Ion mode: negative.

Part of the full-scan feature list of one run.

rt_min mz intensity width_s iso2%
5.84 464.105 5.8e1 6 -
5.97 547.035 1.0e2 4 -
5.98 575.026 4.6e2 7 -
5.98 578.036 6.2e1 2 -
5.98 969.224 5.2e1 7 -
5.98 1486.282 5.2e1 4 -
5.98 873.262 5.1e1 6 -
5.99 476.070 4.9e3 5 -
5.99 478.098 2.9e3 6 -
5.99 477.093 2.8e3 5 -
5.99 480.106 2.1e2 8 -
5.99 975.209 1.1e2 5 75
5.99 476.624 1.1e2 4 -
5.99 1484.270 6.4e1 4 -
5.99 998.287 5.9e1 6 -
6.00 492.099 1.4e3 10 -
6.00 479.114 3.6e2 8 -
6.00 953.224 3.0e2 5 48
6.00 1006.140 2.7e2 5 45
6.00 556.063 1.6e2 6 27
6.00 476.761 1.6e2 3 -
6.00 529.022 9.0e1 7 -
6.00 546.072 6.4e1 7 -
6.00 991.188 5.9e1 6 -
6.00 1486.241 5.3e1 4 -
6.00 578.026 5.9e1 5 -
6.00 495.101 5.6e1 4 -
6.02 577.031 8.0e1 4 -
6.02 353.107 5.2e1 4 -
6.03 591.020 5.3e1 6 -
6.04 532.031 5.5e1 7 -
6.06 494.104 2.6e2 9 -
6.06 493.108 3.2e2 9 -
6.16 621.277 1.3e2 6 -
6.20 591.170 4.4e2 10 13
6.29 519.312 5.9e1 7 -
6.36 641.109 5.5e1 10 -
6.37 640.112 6.9e1 6 -
6.78 444.137 1.2e2 9 -
7.06 545.258 7.6e1 7 -
7.49 689.337 1.1e2 6 -
7.50 735.348 6.6e1 8 -
7.99 563.106 6.4e1 11 -
8.00 562.106 5.8e1 7 -
8.96 530.089 3.2e2 8 -
9.35 530.090 1.2e2 8 -
9.48 115.921 6.6e1 101 -
10.05 721.370 5.2e1 6 -
10.06 675.358 6.7e1 4 -
11.37 265.151 5.6e1 17 -
12.55 100.933 5.7e1 32 -
12.90 485.283 6.0e1 14 -
14.00 100.932 7.8e1 53 -
14.36 100.933 7.9e1 4 -
14.54 134.895 5.8e1 54 -
14.64 405.270 5.3e1 11 -
14.71 117.927 5.1e1 5 -
14.72 405.275 5.4e1 3 -
14.74 134.894 6.7e1 15 -
14.87 405.274 5.4e1 3 -
14.94 134.895 8.7e1 24 -
15.15 200.857 8.2e1 22 -
15.20 405.271 9.6e1 20 -
15.22 144.927 5.3e1 2 -
15.24 134.896 8.7e1 29 -
15.25 125.929 5.5e1 58 -
15.26 116.924 4.0e2 125 -
15.26 117.927 1.0e2 33 -
15.28 200.858 7.3e1 4 -
15.28 144.924 5.1e1 20 -
15.39 117.925 8.5e1 5 -
15.58 216.853 6.8e1 48 -
15.59 405.269 1.1e2 48 -
15.60 117.928 9.6e1 10 -
15.78 117.926 8.7e1 50 -
15.88 199.852 1.1e2 70 -
15.89 101.933 5.1e1 12 -
15.97 467.316 1.3e2 5 -
15.99 113.926 5.1e1 45 -
16.01 200.860 1.3e2 6 -
16.13 115.916 4.8e2 177 -
16.13 405.271 1.0e2 28 -
16.22 200.858 1.5e2 91 -
16.26 683.508 2.6e2 13 -
16.39 572.432 2.7e2 15 -
16.39 101.932 5.3e1 49 -
16.45 495.315 1.5e2 6 -
16.55 405.273 8.1e1 7 -
16.55 523.344 5.9e1 5 -
16.58 451.320 9.2e2 4 -
16.91 437.343 3.1e2 4 -
17.01 200.859 9.9e1 2 -
17.03 495.350 9.4e1 4 -
17.03 117.923 5.7e1 10 -
17.05 218.826 6.0e1 10 -
17.06 466.340 5.5e2 3 -
17.06 199.852 9.7e1 25 -
17.07 697.519 7.0e1 8 -
17.07 699.508 6.0e1 8 -
17.08 479.318 2.5e2 3 -
